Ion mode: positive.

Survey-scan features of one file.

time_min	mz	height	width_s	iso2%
0.08	258.883	1.7e1	3	-
0.12	145.935	3.4e1	3	-
0.14	142.969	1.6e1	6	-
0.18	139.965	1.6e1	5	-
0.22	117.939	2.6e1	9	-
0.26	186.958	3.2e1	4	-
0.28	145.936	3.4e1	3	-
0.30	186.961	2.7e1	5	-
0.31	241.890	1.8e1	9	-
0.31	107.952	1.5e1	12	-
0.32	143.963	3.1e1	10	-
0.36	142.962	1.9e1	4	-
0.37	117.936	3.1e1	31	-
0.38	135.947	1.9e1	10	-
0.38	118.945	1.6e1	10	-
0.44	143.963	3.0e1	4	-
0.48	135.944	2.2e1	5	-
0.49	241.882	2.0e1	4	-
0.51	139.967	1.5e1	8	-
0.52	186.959	3.0e1	8	-
0.52	118.943	1.9e1	13	-
0.56	135.947	2.3e1	7	-
0.57	143.960	3.4e1	19	-
0.57	130.968	5.5e1	23	-
0.60	135.950	2.4e1	6	-
0.61	241.892	1.5e1	6	-
0.61	145.957	1.5e1	3	-
0.63	145.936	3.5e1	5	-
0.70	300.907	6.1e1	3	-
0.70	105.004	4.3e1	5	-
0.70	124.040	1.5e1	4	-
0.71	871.817	6.2e1	3	-
0.71	583.895	5.9e1	4	-
0.71	529.874	5.6e1	3	-
0.71	100.027	5.6e1	3	-
0.71	215.916	5.4e1	3	-
0.71	133.002	5.3e1	4	-
0.71	786.813	5.1e1	4	-
0.71	123.042	4.7e1	5	-
0.71	758.831	4.6e1	3	-
0.71	354.942	3.4e1	3	-
0.71	130.021	3.4e1	4	-
0.71	696.871	2.6e1	4	-
0.71	796.826	2.2e1	4	-
0.71	308.893	2.2e1	3	-
0.71	1098.780	1.9e1	3	-
0.71	828.312	1.7e1	3	-
0.71	157.035	1.7e1	4	-
0.71	1057.266	1.4e1	5	-
0.72	870.823	6.9e1	3	-
0.72	441.882	6.8e1	3	-
0.72	869.831	6.7e1	3	-
0.72	556.865	6.7e1	3	-
0.72	443.870	5.9e1	3	-
0.72	585.894	5.8e1	3	-
0.72	615.868	5.6e1	4	-
0.72	497.908	4.9e1	4	-
0.72	110.319	4.8e1	3	-
0.72	725.860	4.6e1	4	-
0.72	558.855	4.5e1	4	-
0.72	116.988	4.4e1	5	-
0.72	265.935	4.1e1	3	-
0.72	327.899	3.7e1	4	-
0.72	110.681	3.6e1	3	-
0.72	840.844	3.2e1	4	-
0.72	117.946	2.8e1	4	-
0.72	244.873	2.8e1	3	-
0.72	537.883	2.8e1	3	-
0.72	812.837	2.6e1	3	-
0.72	267.931	2.5e1	3	-
0.72	637.812	2.5e1	3	-
0.72	156.015	2.3e1	3	-
0.72	650.840	2.2e1	2	-
0.72	149.954	2.0e1	4	-
0.72	102.023	1.7e1	4	-
0.72	929.795	1.6e1	3	-
0.72	204.973	1.5e1	4	-
0.73	482.855	4.7e1	4	-
0.73	683.824	4.5e1	3	-
0.73	483.858	4.2e1	4	-
0.73	115.991	4.2e1	4	-
0.73	784.823	4.1e1	3	-
0.73	484.855	3.9e1	3	-
0.73	678.829	3.7e1	4	-
0.73	272.949	3.0e1	5	-
0.73	369.874	2.6e1	4	-
0.73	314.951	1.6e1	5	-
0.74	243.020	4.4e1	4	-
0.74	867.851	4.1e1	4	-
0.74	530.868	3.9e1	3	-
0.74	942.786	1.7e1	3	-
0.85	133.062	4.1e1	3	-
0.85	131.053	6.6e1	2	-
0.85	120.066	5.5e1	4	-
0.85	336.953	3.7e1	4	-
0.86	388.909	5.4e1	4	-
0.86	217.020	4.2e1	3	-
0.86	298.993	3.8e1	3	-
0.86	706.770	2.4e1	2	-
0.87	221.027	2.5e1	3	-
0.90	249.040	6.3e1	4	-
0.91	120.070	5.0e1	3	-
0.92	885.256	5.7e1	2	-
0.92	1189.424	5.1e1	2	-
0.92	1227.365	4.6e1	2	-
0.93	527.151	6.9e1	2	-
0.93	1579.984	4.7e1	3	-
0.93	109.028	3.4e1	3	-
0.94	820.253	6.9e1	2	-
0.94	673.169	5.0e1	3	-
0.94	448.170	5.0e1	3	-
0.94	618.242	5.0e1	2	-
0.94	576.103	4.8e1	4	-
0.94	867.775	4.8e1	2	-
0.94	324.058	4.7e1	2	-
0.94	541.130	4.2e1	4	-
0.94	115.043	3.6e1	4	-
0.94	631.152	3.4e1	3	-
0.94	133.063	3.2e1	14	-
0.94	351.070	3.1e1	4	-
0.94	619.223	3.0e1	2	-
0.94	1258.384	2.3e1	2	-
0.95	264.027	6.7e1	5	-
0.95	475.178	4.1e1	4	-
0.96	264.022	6.9e1	8	-
0.96	396.038	4.8e1	5	-
0.96	133.060	4.2e1	5	-
0.96	1141.253	3.6e1	3	-
0.96	185.010	5.5e1	3	-
0.96	861.126	5.1e1	6	-
0.96	799.140	4.7e1	4	-
0.96	385.089	4.6e1	3	-
0.97	1239.203	5.4e1	7	-
0.97	456.114	4.3e1	2	-
0.97	1202.238	3.8e1	4	-
0.97	586.121	2.0e1	3	-
0.98	585.109	6.1e1	3	-
0.98	175.119	2.6e1	5	-
0.99	501.032	3.7e1	4	-
0.99	561.033	3.1e1	4	-
0.99	509.036	1.7e1	2	-
1.00	174.894	3.4e1	6	-
1.00	304.155	2.9e1	3	-
1.00	598.994	1.6e1	3	-
1.01	366.111	4.9e1	4	-
1.01	860.118	4.8e1	7	-
1.01	897.075	3.9e1	5	-
1.01	210.943	2.5e1	5	-
1.01	995.054	4.1e1	6	-
1.01	165.054	3.1e1	8	-
1.01	807.176	1.9e1	6	-
1.01	775.134	1.9e1	8	-
1.01	1204.213	1.7e1	6	-
1.02	805.182	5.5e1	7	-
1.02	219.031	2.6e1	6	-
1.02	898.096	1.5e1	4	-
1.03	519.009	4.7e1	5	-
1.03	591.018	2.3e1	4	-
1.04	145.052	2.4e1	4	-
1.04	304.149	2.3e1	6	-
1.04	525.163	1.6e1	6	-
1.05	837.133	5.4e1	7	-
1.06	463.071	4.4e1	2	-
1.06	739.154	3.7e1	4	-
1.06	487.041	1.9e1	5	-
1.07	366.114	3.7e1	4	-
1.07	348.067	2.5e1	6	-
1.07	325.111	2.4e1	6	-
1.07	561.041	2.3e1	8	-
1.07	533.073	1.9e1	4	-
1.07	495.023	5.1e1	16	-
1.07	396.036	4.5e1	23	-
1.07	279.050	3.3e1	5	-
1.07	776.108	3.1e1	3	-
1.07	102.057	2.0e1	5	-
1.07	497.009	1.7e1	6	-
1.07	641.081	1.7e1	4	-
1.07	838.142	1.6e1	7	-
1.07	972.046	1.6e1	5	-
1.08	127.041	4.5e1	20	-
1.08	275.992	4.2e1	18	-
1.08	491.179	1.6e1	5	-
1.11	264.018	4.2e1	5	-
1.11	265.021	3.8e1	8	-
1.12	531.062	2.4e1	11	-
1.12	210.945	1.7e1	5	-
1.13	368.009	1.6e1	9	-
1.13	233.972	1.5e1	4	-
1.14	247.046	4.7e1	6	-
1.14	531.070	2.6e1	6	-
1.14	463.073	2.5e1	10	-
1.14	205.955	1.8e1	8	-
1.15	165.059	3.5e1	13	-
1.15	322.967	2.2e1	4	-
1.16	293.060	3.5e1	5	-
1.16	102.055	2.3e1	7	-
1.16	291.014	2.0e1	4	-
1.16	258.110	1.8e1	6	-
1.17	157.015	3.3e1	12	-
1.17	494.009	2.5e1	4	-
1.17	544.109	1.8e1	4	-
1.18	230.993	5.3e1	4	-
1.18	129.020	3.0e1	4	-
1.18	215.016	2.7e1	5	-
1.18	127.038	2.9e1	6	-
1.19	455.119	3.3e1	7	-
1.20	489.187	1.5e1	10	-
1.21	543.134	3.0e1	4	-
1.21	139.005	2.8e1	6	-
1.21	139.044	2.4e1	6	-
1.21	145.050	2.0e1	8	-
1.21	189.041	1.9e1	8	-
1.21	111.042	1.5e1	5	-
1.22	335.062	1.6e1	6	-
1.23	363.002	4.9e1	8	-
1.23	230.989	3.6e1	4	-
1.23	589.067	2.7e1	5	-
1.23	147.076	3.3e1	7	-
1.23	165.055	3.2e1	8	-
1.23	366.105	2.3e1	3	-
1.24	138.057	3.1e1	17	-
1.26	305.142	1.7e1	13	-
1.26	111.008	1.5e1	11	-
1.27	589.078	2.2e1	5	-
1.27	349.963	1.6e1	5	-
1.30	514.127	5.8e1	3	-
1.30	129.019	3.5e1	11	-
1.30	174.080	2.0e1	3	-
1.31	543.133	3.5e1	5	-
1.32	152.058	6.5e1	4	-
1.32	275.994	4.6e1	4	-
1.32	460.201	4.5e1	3	-
1.33	219.102	5.7e1	3	-
1.33	695.132	4.5e1	2	-
1.33	744.095	1.7e1	4	-
1.34	146.093	5.9e1	3	-
1.34	386.031	4.9e1	3	-
1.34	112.053	3.2e1	3	-
1.34	115.041	2.5e1	6	-
1.34	124.041	3.5e1	4	-
1.35	189.039	2.4e1	5	-
1.36	139.007	3.6e1	8	-
1.37	365.104	6.8e1	7	-
1.38	115.038	2.0e1	8	-
1.38	588.055	1.8e1	4	-
1.39	382.078	5.5e1	5	-
1.40	141.964	3.2e1	10	-
1.40	397.035	1.6e1	5	-
1.41	123.046	6.6e1	13	-
1.41	433.980	1.8e1	8	-
1.42	365.107	5.9e1	17	-
1.42	261.055	4.5e1	4	-
1.42	382.084	4.5e1	6	-
1.45	104.054	3.6e1	8	-
1.45	269.972	3.2e1	5	-
1.45	437.975	2.5e1	3	-
1.45	451.994	1.6e1	10	-
1.45	189.041	2.1e1	8	-
1.46	175.026	2.4e1	14	-
1.46	182.084	1.5e1	4	-
1.47	275.998	1.7e1	3	-
1.48	230.999	3.7e1	6	-
1.49	419.974	3.4e1	5	-
1.50	348.070	5.5e1	6	-
1.51	449.977	3.7e1	3	-
1.51	308.094	1.7e1	6	-
1.52	141.019	2.8e1	6	-
1.52	544.077	2.8e1	8	-
1.53	227.018	7.0e1	6	-
1.54	143.035	3.7e1	6	-
1.54	450.976	3.6e1	4	-
1.54	394.985	3.2e1	3	-
1.54	247.129	1.8e1	6	-
1.55	125.025	3.7e1	3	-
1.55	591.078	2.2e1	8	-
1.55	222.063	1.7e1	4	-
1.56	157.015	5.4e1	11	-
1.56	261.061	4.5e1	9	-
1.56	405.984	3.8e1	5	-
1.56	277.035	5.5e1	5	-
1.56	248.033	4.8e1	4	-
1.56	440.983	4.7e1	4	-
1.56	439.997	3.1e1	5	-
1.56	147.029	2.9e1	6	-
1.56	426.006	2.1e1	5	-
1.56	682.918	1.9e1	3	-
1.56	289.978	1.7e1	6	-
1.57	589.065	3.8e1	5	-
1.57	409.017	3.3e1	4	-
1.57	201.955	2.9e1	5	-
1.58	230.995	5.3e1	5	-
1.58	187.116	1.5e1	6	-
1.59	335.953	3.4e1	5	-
1.59	287.977	2.6e1	5	-
1.59	391.981	2.2e1	9	-
1.59	256.131	1.7e1	4	-
1.59	147.080	1.5e1	3	-
1.60	588.068	3.2e1	9	-
1.60	406.148	2.8e1	6	-
1.60	408.005	1.8e1	4	-
1.61	115.041	1.5e1	4	-
1.62	275.996	2.2e1	3	-
1.62	229.155	5.4e1	4	-
1.63	187.110	1.5e1	3	-
1.63	189.042	1.5e1	5	-
1.65	396.034	2.2e1	9	-
1.65	127.043	2.1e1	6	-
1.66	184.064	1.7e1	3	-
1.67	141.959	4.4e1	9	-
1.68	141.961	4.7e1	18	-
1.69	337.595	2.1e1	8	-
1.70	111.024	1.8e1	5	-
1.70	256.965	1.6e1	7	-
1.71	348.072	5.4e1	7	-
1.72	673.187	3.2e1	6	-
1.72	139.002	2.0e1	6	-
1.73	228.968	3.9e1	10	-
1.73	256.132	3.0e1	7	-
1.73	338.088	1.9e1	6	-
1.74	346.124	1.6e1	3	-
1.75	128.955	2.7e1	4	-
1.75	104.106	1.8e1	3	-
1.75	305.968	1.6e1	5	-
1.76	148.063	2.5e1	3	-
1.77	170.083	3.9e1	4	-
1.77	128.952	3.3e1	21	-
1.78	130.965	2.2e1	5	-
1.78	127.040	1.6e1	6	-
1.78	187.113	1.5e1	4	-
1.78	261.057	3.8e1	11	-
1.79	160.111	2.2e1	3	-
1.79	104.109	1.7e1	5	-
1.80	360.133	1.7e1	5	-
1.81	121.066	6.0e1	5	-
1.81	278.570	3.0e1	3	-
1.81	323.578	2.5e1	5	-
1.81	313.578	2.0e1	4	-
1.82	645.169	6.9e1	4	-
1.82	556.138	5.9e1	3	-
1.82	816.285	3.3e1	4	-
1.82	172.061	1.4e1	3	-
1.83	385.083	5.5e1	4	-
1.83	190.070	2.3e1	4	-
1.83	673.165	1.8e1	3	-
1.83	635.204	3.0e1	3	-
1.86	113.033	6.4e1	5	-
1.87	205.035	6.2e1	7	-
1.87	219.052	3.0e1	6	-
1.87	283.132	1.8e1	3	-
1.88	538.125	6.0e1	5	-
1.89	666.075	6.9e1	3	-
1.89	667.068	3.8e1	3	-
1.89	159.032	3.5e1	9	-
1.89	189.960	2.8e1	4	-
1.89	261.975	2.1e1	4	-
1.89	213.123	1.6e1	5	-
1.89	275.018	5.0e1	6	-
1.89	524.194	3.7e1	12	-
1.89	119.049	3.6e1	6	-
1.89	148.056	2.3e1	3	-
1.89	290.138	2.1e1	4	-
1.89	243.045	1.8e1	5	-
1.90	147.047	6.4e1	8	-
1.90	152.060	5.6e1	4	-
1.90	275.562	3.6e1	4	-
1.90	219.138	2.8e1	8	-
1.90	269.565	2.3e1	4	-
1.90	814.262	1.8e1	4	-
1.91	152.057	5.0e1	4	-
1.91	217.954	2.7e1	7	-
1.91	213.988	2.1e1	6	-
1.92	316.082	3.3e1	3	-
1.93	205.039	4.2e1	5	-
1.93	247.132	3.8e1	4	-
1.94	170.047	3.5e1	6	-
1.94	169.014	2.9e1	4	-
1.94	142.050	2.0e1	3	-
1.95	368.152	1.5e1	4	-
1.96	462.248	3.4e1	4	-
1.96	614.175	1.8e1	4	-
1.98	252.070	2.4e1	4	-
1.98	643.157	1.6e1	3	-
1.99	229.156	7.0e1	5	-
1.99	137.063	3.6e1	4	-
1.99	121.066	2.8e1	5	-
1.99	247.128	2.4e1	4	-
1.99	139.026	1.4e1	3	-
2.00	268.704	1.7e1	2	-
2.00	306.044	1.7e1	3	-
2.00	219.133	5.6e1	3	-
2.01	158.963	5.5e1	25	-
2.01	311.126	2.8e1	3	-
2.01	308.090	2.0e1	4	-
2.02	365.095	1.7e1	5	-
2.02	702.137	1.5e1	5	-
2.04	233.153	4.5e1	3	-
2.04	116.071	4.5e1	6	-
2.04	613.171	2.3e1	6	-
2.04	474.221	1.9e1	4	-
2.05	133.106	6.7e1	4	-
